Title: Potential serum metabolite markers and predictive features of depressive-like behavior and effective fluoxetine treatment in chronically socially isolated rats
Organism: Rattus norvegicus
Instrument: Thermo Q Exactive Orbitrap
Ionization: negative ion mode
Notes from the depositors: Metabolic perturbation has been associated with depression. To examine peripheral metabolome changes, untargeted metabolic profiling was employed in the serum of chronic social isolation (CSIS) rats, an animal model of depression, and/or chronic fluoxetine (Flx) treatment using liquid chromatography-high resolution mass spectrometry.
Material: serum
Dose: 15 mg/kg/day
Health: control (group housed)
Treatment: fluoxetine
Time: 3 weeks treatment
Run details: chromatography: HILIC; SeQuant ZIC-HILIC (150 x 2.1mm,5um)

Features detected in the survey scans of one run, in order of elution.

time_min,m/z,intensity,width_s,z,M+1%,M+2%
12.83,378.0504,3.4e4,20,-,-,-
12.83,152.0033,3.3e4,23,-,-,-
12.83,89.0148,3.2e4,33,-,-,-
12.83,189.0524,2.5e4,10,-,-,-
12.83,173.9633,1.0e4,63,-,-,-
12.83,197.0674,8.2e3,40,-,-,-
12.89,269.0877,2.6e5,99,-,-,-
12.89,201.0387,2.5e5,13,-,-,-
12.89,71.0139,1.7e5,43,-,-,-
12.89,832.8754,9.1e4,17,2,83,-
12.89,172.9586,3.8e4,106,-,-,-
12.89,138.0319,3.4e4,103,-,-,-
12.89,307.0644,2.1e4,37,-,-,-
12.89,117.9300,1.8e4,70,-,-,-
12.89,259.0934,1.5e4,37,-,-,-
12.89,530.2560,1.3e4,33,-,-,-
12.89,154.9972,8.7e3,43,-,-,-
12.95,632.2047,1.8e5,23,1,30,6
12.95,181.0297,1.5e5,13,-,-,-
12.95,97.0128,1.3e5,13,-,-,-
12.95,73.9707,1.0e5,63,-,-,-
12.95,280.0284,3.1e4,73,-,-,-
12.95,92.9286,1.8e4,60,-,-,-
12.95,700.1929,1.8e4,13,-,-,-
12.95,163.9092,1.0e4,40,-,-,-
13.00,75.0090,4.8e5,40,-,-,-
13.00,268.0860,2.9e5,13,-,-,-
13.00,252.0662,1.5e5,13,-,-,-
13.00,282.0359,7.9e4,10,-,-,-
13.00,178.0729,7.0e4,17,-,-,-
13.00,99.9267,1.9e4,47,-,-,-
13.00,303.2328,1.1e4,156,-,-,-
13.00,294.1790,8.4e3,57,-,-,-
13.06,233.0782,5.6e5,13,1,8,-
13.06,303.1309,4.0e5,13,1,13,-
13.06,296.0863,3.7e5,13,1,12,-
13.06,401.2152,2.2e5,13,1,20,-
13.06,549.1670,1.6e5,13,-,-,-
13.06,364.0739,8.6e4,13,-,-,-
13.06,256.0940,7.7e4,13,-,-,-
13.06,89.0477,6.9e4,46,-,-,-
13.06,255.0601,5.8e4,13,-,-,-
13.06,129.0206,4.9e4,33,-,-,-
13.06,266.0881,4.3e4,30,-,-,-
13.06,171.9479,4.1e4,43,-,-,-
13.06,325.1128,3.9e4,13,-,-,-
13.06,432.0607,3.0e4,13,-,-,-
13.06,201.0524,1.5e4,20,-,-,-
13.06,354.0454,1.2e4,17,-,-,-
13.06,148.9198,1.2e4,70,-,-,-
13.06,171.0672,9.7e3,30,-,-,-
13.06,308.9961,9.4e3,57,-,-,-
13.06,233.9305,8.4e3,13,-,-,-
13.11,61.9882,3.7e5,17,-,-,-
13.11,126.9372,3.1e5,43,-,-,-
13.11,89.0021,6.5e4,23,-,-,-
13.11,89.0342,5.1e4,50,-,-,-
13.11,216.0993,5.0e4,13,-,-,-
13.11,529.7546,2.3e4,40,-,-,-
13.11,89.0424,1.7e4,40,-,-,-
13.11,180.8796,9.4e3,23,-,-,-
13.11,164.8919,8.7e3,47,-,-,-
13.17,129.0570,3.0e5,37,-,-,-
13.17,131.0474,1.4e5,13,-,-,-
13.17,235.9263,7.8e4,13,-,-,-
13.17,236.0778,4.1e4,17,-,-,-
13.17,387.1142,3.3e4,23,-,-,-
13.17,292.9866,2.9e4,47,-,-,-
13.17,362.8752,2.4e4,40,-,-,-
13.17,138.8613,2.3e4,57,-,-,-
13.17,217.0300,2.1e4,90,-,-,-
13.17,89.0078,1.7e4,26,-,-,-
13.17,384.9353,1.5e4,57,-,-,-
13.17,197.0228,1.2e4,93,-,-,-
13.17,258.1093,9.9e3,20,-,-,-
13.17,265.1039,9.6e3,13,-,-,-
13.17,118.0604,8.5e3,23,-,-,-
13.17,160.0229,8.4e3,126,-,-,-
13.22,174.0028,3.0e5,50,1,4,-
13.22,293.0812,1.1e5,13,-,-,-
13.22,645.8025,3.1e4,20,2,44,-
13.22,309.1301,1.4e4,13,-,-,-
13.22,394.8906,1.2e4,57,-,-,-
13.22,213.9111,9.4e3,43,-,-,-
13.22,142.9828,9.0e3,40,-,-,-
13.22,146.0259,8.4e3,37,-,-,-
13.28,159.1035,8.2e3,40,-,-,-
13.28,98.9500,8.1e3,23,-,-,-
13.33,116.9298,1.2e5,17,-,-,-
13.33,259.0128,5.9e4,13,-,-,-
13.33,202.0840,5.7e4,13,-,-,-
13.33,89.0157,3.8e4,56,-,-,-
13.33,262.9895,3.5e4,27,-,-,-
13.33,89.0042,3.2e4,20,-,-,-
13.33,205.0835,3.1e4,10,-,-,-
13.33,280.1037,3.0e4,13,-,-,-
13.33,154.9485,2.7e4,60,-,-,-
13.33,336.1411,2.5e4,17,-,-,-
13.33,157.0376,1.4e4,53,-,-,-
13.33,208.9352,1.3e4,40,-,-,-
13.39,275.0319,3.0e5,10,-,-,-
13.39,86.0002,1.8e5,24,-,-,-
13.39,648.1996,1.5e5,24,-,-,-
13.39,124.0086,9.3e4,13,-,-,-
13.39,314.0187,7.1e4,17,-,-,-
13.39,215.0334,6.8e4,67,-,-,-
13.39,140.9873,5.2e4,238,-,-,-
13.39,220.0079,4.1e4,67,-,-,-
13.39,296.0079,3.7e4,13,-,-,-
13.39,155.0473,3.4e4,70,-,-,-
13.39,187.0426,3.3e4,63,-,-,-
13.39,185.0130,2.3e4,90,-,-,-
13.39,306.9993,1.3e4,53,-,-,-
13.39,258.0748,1.2e4,30,-,-,-
13.39,802.5613,8.4e3,43,-,-,-
13.44,580.2785,4.7e5,20,2,59,-
13.44,666.3213,4.0e5,17,2,60,-
13.44,696.3270,2.4e5,14,2,62,-
13.44,89.0026,7.6e4,66,-,-,-
13.44,260.0886,6.0e4,14,-,-,-
13.44,147.0423,5.2e4,10,-,-,-
13.44,241.1308,4.1e4,10,-,-,-
13.44,286.1772,3.4e4,20,-,-,-
13.44,300.1199,2.1e4,20,-,-,-
13.44,677.3129,1.9e4,20,-,-,-
13.44,187.0087,1.7e4,37,-,-,-
13.44,162.8950,1.7e4,63,-,-,-
13.44,122.0009,1.5e4,215,-,-,-
13.44,89.0424,1.5e4,70,-,-,-
13.44,250.0181,1.5e4,76,-,-,-
13.44,312.1301,1.4e4,37,-,-,-
13.44,94.9258,1.3e4,37,-,-,-
13.44,132.0678,1.1e4,43,-,-,-
13.50,591.2695,1.8e4,17,2,70,-
13.56,89.0166,6.0e4,13,-,-,-
13.56,188.9870,2.9e4,17,-,-,-
13.56,337.0127,8.6e3,23,-,-,-
13.56,124.0164,8.1e3,40,-,-,-
13.61,89.0278,2.4e5,46,-,-,-
13.61,641.7939,8.8e4,17,2,72,-
13.61,307.1146,3.5e4,13,-,-,-
13.61,657.7623,2.3e4,17,-,-,-
13.61,197.9638,1.4e4,57,-,-,-
13.61,340.9599,1.0e4,53,-,-,-
13.61,342.9572,9.3e3,80,-,-,-
13.67,161.0465,4.2e5,214,-,-,-
13.67,786.3529,5.1e4,10,-,-,-
13.67,129.0206,4.2e4,36,-,-,-
13.67,119.9483,3.3e4,47,-,-,-
13.67,868.3955,2.9e4,17,-,-,-
13.67,244.0940,1.9e4,17,-,-,-
13.67,266.0881,1.8e4,30,-,-,-
13.67,326.9031,1.7e4,30,-,-,-
13.67,90.9340,1.5e4,143,-,-,-
13.67,324.9239,1.3e4,20,-,-,-
13.72,61.9882,4.0e5,37,-,-,-
13.72,146.9671,1.6e5,53,-,-,-
13.72,235.9264,1.5e5,13,-,-,-
13.72,258.0386,1.1e5,10,-,-,-
13.72,110.9866,6.8e4,46,-,-,-
13.72,242.0521,4.2e4,63,-,-,-
13.72,230.9971,3.6e4,17,-,-,-
13.72,162.8401,3.3e4,23,-,-,-
13.72,160.8430,3.3e4,27,-,-,-
13.72,352.8534,3.0e4,13,-,-,-
13.72,78.9589,2.9e4,40,-,-,-
13.72,126.8823,1.9e4,47,-,-,-
13.72,259.1198,1.9e4,26,-,-,-
13.72,164.8369,1.5e4,23,-,-,-
13.72,360.9740,1.4e4,57,-,-,-
13.72,211.9141,1.4e4,57,-,-,-
13.72,128.8793,1.4e4,23,-,-,-
13.72,233.9307,1.2e4,36,-,-,-
13.72,121.9454,1.0e4,37,-,-,-
13.72,128.0729,9.1e3,73,-,-,-
13.72,180.9183,8.3e3,17,-,-,-
13.78,126.9371,2.9e5,13,-,-,-
13.78,202.0840,6.6e4,13,-,-,-
13.78,161.0577,4.8e4,23,-,-,-
13.78,136.0891,2.4e4,13,-,-,-
13.78,160.8979,2.1e4,80,-,-,-
13.78,180.0788,2.1e4,20,-,-,-
13.78,68.9957,9.5e3,37,-,-,-
13.83,75.0090,4.5e5,20,-,-,-
13.83,273.1203,1.1e5,13,-,-,-
13.89,333.0592,3.3e5,10,-,-,-
13.89,73.0296,3.3e4,419,-,-,-
13.89,506.0627,1.7e4,23,-,-,-
13.89,77.0156,1.2e4,56,-,-,-
13.94,370.0883,2.6e5,20,1,11,-
13.94,559.2037,2.3e5,16,1,16,-
13.94,346.1272,1.3e5,16,1,14,-
13.94,356.0986,1.2e5,13,1,23,-
13.94,292.0723,8.7e4,16,-,-,-
13.94,627.1916,6.3e4,16,-,-,-
13.94,438.0756,4.7e4,23,-,-,-
13.94,89.0340,4.5e4,36,-,-,-
13.94,168.0441,3.8e4,13,-,-,-
13.94,75.5269,3.1e4,16,-,-,-
13.94,402.0256,2.9e4,16,-,-,-
13.94,294.0691,2.5e4,16,-,-,-
13.94,159.8705,2.4e4,46,-,-,-
13.94,171.0074,2.1e4,33,-,-,-
13.94,186.9236,1.8e4,23,-,-,-
13.94,243.0275,1.5e4,13,-,-,-
13.94,425.9637,1.2e4,13,-,-,-
13.94,386.0626,1.1e4,13,-,-,-
13.94,240.9112,9.7e3,178,-,-,-
13.94,132.0678,8.6e3,26,-,-,-
14.00,75.0090,4.5e5,13,-,-,-
14.00,155.8753,1.7e5,59,-,-,-
14.00,319.0911,4.1e4,16,-,-,-
14.00,448.0316,3.1e4,16,-,-,-
14.00,152.9970,2.6e4,13,-,-,-
14.00,163.9093,2.6e4,30,-,-,-
14.00,695.1790,2.3e4,13,-,-,-
14.00,259.1046,1.6e4,16,-,-,-
14.00,360.0592,1.4e4,20,-,-,-
14.00,671.2179,1.3e4,13,-,-,-
14.00,180.9245,1.2e4,39,-,-,-
14.00,277.0540,1.1e4,43,-,-,-
14.00,119.0264,1.1e4,112,-,-,-
14.00,188.9215,8.5e3,36,-,-,-
14.00,215.0104,8.1e3,83,-,-,-
14.05,201.0388,4.6e5,26,1,6,-
14.05,135.0312,4.3e5,20,-,-,-
14.05,126.9372,2.9e5,26,-,-,-
14.05,89.0474,7.0e4,49,-,-,-
14.05,89.0152,5.2e4,20,-,-,-
14.05,414.1147,2.0e4,23,-,-,-
14.05,165.9068,1.6e4,26,-,-,-
14.05,204.0486,1.5e4,30,-,-,-
14.05,199.0232,1.2e4,39,-,-,-
14.05,150.0499,1.1e4,26,-,-,-
14.05,153.0316,1.0e4,185,-,-,-
14.05,123.0294,1.0e4,234,-,-,-
14.11,61.9882,3.8e5,23,-,-,-
14.11,157.8732,9.5e4,49,-,-,-
14.11,129.0206,4.4e4,132,-,-,-
14.11,155.0473,3.5e4,46,-,-,-
14.11,232.0942,3.0e4,16,-,-,-
14.11,661.3057,2.7e4,16,2,69,-
14.11,178.8814,2.2e4,56,-,-,-
14.11,152.0033,2.0e4,43,-,-,-
14.11,482.1019,1.9e4,23,-,-,-
14.11,747.3482,1.3e4,16,-,-,-
14.11,261.0592,1.0e4,40,-,-,-
14.11,240.9468,8.8e3,132,-,-,-
14.16,75.0089,4.7e5,20,-,-,-
14.16,118.9054,1.4e5,20,-,-,-
14.16,195.9928,5.0e4,40,-,-,-
14.16,148.9810,1.8e4,102,-,-,-
14.16,238.9499,1.4e4,60,-,-,-
14.16,145.0994,1.1e4,33,-,-,-
14.16,173.0941,9.5e3,76,-,-,-
14.16,142.9829,8.0e3,33,-,-,-
14.21,132.8691,5.2e5,59,-,-,-
14.21,124.0086,6.2e4,43,-,-,-
14.21,89.0030,5.1e4,20,-,-,-
14.21,220.0079,3.0e4,40,-,-,-
14.21,135.9721,2.9e4,141,-,-,-
14.21,187.0087,1.5e4,26,-,-,-
14.21,280.0284,1.3e4,50,-,-,-
14.21,180.8795,1.1e4,69,-,-,-
14.21,118.0061,1.1e4,145,-,-,-
14.21,114.0291,8.3e3,122,-,-,-
14.27,134.8663,3.2e5,132,-,-,-
14.27,86.0002,2.0e5,63,-,-,-
14.27,136.8643,1.4e5,112,-,-,-
14.27,71.0139,1.3e5,36,-,-,-
14.27,237.0554,1.2e5,13,-,-,-
14.27,711.8295,5.9e4,20,2,80,-
14.27,262.9894,2.3e4,30,-,-,-
14.27,292.9866,1.9e4,53,-,-,-
14.27,144.9245,9.7e3,20,-,-,-
14.27,224.0683,9.3e3,40,-,-,-
14.27,108.0463,8.5e3,26,-,-,-
14.33,126.9372,3.4e5,10,-,-,-
14.33,138.0318,3.2e4,13,-,-,-
14.33,568.3618,1.2e4,125,-,-,-
14.38,129.9769,6.5e4,102,-,-,-
14.38,146.9842,5.4e4,89,-,-,-
14.38,221.0127,3.6e4,43,-,-,-
14.38,217.9746,1.1e4,46,-,-,-
14.38,245.0528,1.1e4,99,-,-,-
14.38,122.8996,8.9e3,142,-,-,-
14.38,337.0128,8.1e3,43,-,-,-
14.44,227.1154,5.6e5,13,1,10,-
14.44,135.0312,2.5e5,50,-,-,-
14.44,89.0035,7.6e4,30,-,-,-
14.44,294.1130,4.5e4,10,-,-,-
14.44,249.0969,2.9e4,13,-,-,-
14.44,269.0253,1.1e4,50,-,-,-
14.44,308.9963,1.0e4,53,-,-,-
14.44,208.9351,8.7e3,27,-,-,-
14.44,176.8442,8.3e3,96,-,-,-
14.49,126.9372,3.4e5,30,-,-,-
14.49,394.8904,1.2e4,33,-,-,-
14.55,61.9882,5.2e5,37,-,-,-
14.55,89.0027,7.1e4,13,-,-,-
14.55,215.0334,6.8e4,119,1,12,35
14.55,248.9606,2.9e4,96,-,-,-
14.55,243.1714,1.7e4,17,-,-,-
14.55,127.0041,8.1e3,50,-,-,-
14.60,116.9085,1.6e5,50,-,-,-
14.60,242.0521,4.8e4,115,-,-,-
14.60,199.9791,1.8e4,17,-,-,-
14.60,324.9239,1.4e4,63,-,-,-
14.60,360.9740,1.4e4,46,-,-,-
14.60,306.9993,1.2e4,40,-,-,-
14.60,342.9572,9.5e3,106,-,-,-
14.60,82.9722,8.3e3,99,-,-,-
14.66,129.0570,3.2e5,40,-,-,-
14.66,268.1036,8.6e4,17,-,-,-
14.66,214.0494,7.3e4,17,1,9,41
14.66,221.9740,5.1e4,17,2,30,-
14.66,241.0683,1.3e4,17,-,-,-
14.66,256.9367,1.1e4,69,-,-,-
14.66,172.9866,9.2e3,69,-,-,-
14.66,160.0625,8.5e3,106,-,-,-
14.71,224.0780,1.7e5,17,-,-,-
14.71,128.0366,1.4e5,17,-,-,-
14.71,71.0139,1.3e5,17,-,-,-
14.71,188.9499,5.1e4,158,-,-,-
14.71,89.0338,4.4e4,33,-,-,-
14.71,89.0158,4.3e4,59,-,-,-
14.71,89.0188,3.6e4,30,-,-,-
14.71,131.0838,1.9e4,30,-,-,-
14.71,191.9292,1.4e4,158,-,-,-
14.71,178.0728,1.2e4,13,-,-,-
14.71,124.0164,9.5e3,96,-,-,-
14.77,144.9605,3.7e4,165,-,-,-
14.77,194.1040,1.4e4,106,-,-,-
14.77,315.0184,1.3e4,63,-,-,-
14.77,77.0156,1.0e4,33,-,-,-
14.82,258.1458,5.3e4,16,-,-,-
14.82,253.1194,1.4e4,40,-,-,-
14.82,191.9947,8.1e3,96,-,-,-
14.88,121.0421,1.1e4,192,-,-,-
14.88,157.0880,1.0e4,132,-,-,-
14.88,125.0369,9.2e3,102,-,-,-
14.88,178.0448,8.6e3,82,-,-,-
14.93,201.1364,3.5e5,16,1,8,-
14.93,73.9707,1.0e5,187,-,-,-
14.93,94.9258,1.6e4,89,-,-,-
14.93,234.9548,9.7e3,148,-,-,-
14.99,146.9397,2.9e5,158,-,-,-
14.99,112.9387,2.0e5,16,-,-,-
14.99,116.9084,1.9e5,92,-,-,-
14.99,80.9752,2.2e4,151,-,-,-
14.99,260.1251,2.1e4,13,-,-,-
14.99,91.0014,2.0e4,178,-,-,-
14.99,114.9344,1.9e4,13,-,-,-
14.99,197.0229,1.9e4,63,-,-,-
14.99,94.9815,1.1e4,23,-,-,-
14.99,170.8341,9.8e3,26,-,-,-
15.04,146.9671,3.7e5,99,-,-,-
15.04,160.8430,1.8e5,23,-,-,-
15.04,162.8401,1.8e5,30,-,-,-
15.04,130.9848,1.4e5,36,1,11,17
15.04,159.9802,1.2e5,66,1,18,4
15.04,71.0139,1.1e5,33,-,-,-
15.04,89.0473,8.3e4,69,-,-,-
15.04,119.9482,5.6e4,96,-,-,-
15.04,126.8823,4.3e4,33,-,-,-
15.04,187.8617,4.2e4,26,-,-,-
15.04,226.9664,4.1e4,66,1,16,-
15.04,214.8977,3.2e4,23,-,-,-
15.04,162.8949,3.0e4,138,-,-,-
15.04,162.9834,2.9e4,155,-,-,-
15.04,189.8588,2.6e4,30,-,-,-
15.04,180.9005,2.5e4,128,-,-,-
15.04,169.9055,2.2e4,13,-,-,-
15.04,183.8490,1.3e4,23,-,-,-
15.04,294.9531,1.2e4,79,-,-,-
15.04,208.9614,1.0e4,30,-,-,-
15.04,172.0625,9.7e3,69,-,-,-
15.04,128.0543,9.4e3,135,-,-,-
15.04,80.9172,9.0e3,185,-,-,-
15.04,161.8767,8.7e3,30,-,-,-
15.04,238.9320,8.6e3,53,-,-,-
15.10,195.0893,1.1e5,13,-,-,-
15.10,203.0055,5.6e4,69,1,17,16
15.10,164.8370,5.4e4,30,-,-,-
15.10,157.0002,4.0e4,43,1,18,16
15.10,172.9950,2.5e4,59,-,-,-
15.10,121.9453,2.2e4,99,-,-,-
15.10,270.9921,2.2e4,66,-,-,-
15.10,89.0045,2.0e4,30,-,-,-
15.10,304.9086,1.5e4,63,-,-,-
15.10,270.0109,1.4e4,13,-,-,-
15.10,95.0257,1.3e4,53,-,-,-
15.10,272.9588,1.3e4,46,-,-,-
15.10,338.9794,1.2e4,39,-,-,-
15.10,91.0070,1.1e4,20,-,-,-
15.10,244.1302,1.0e4,13,-,-,-
15.10,159.8796,9.5e3,23,-,-,-
15.15,274.1407,1.4e5,13,-,-,-
15.15,102.9898,2.8e4,56,-,-,-
15.15,197.9638,2.2e4,96,-,-,-
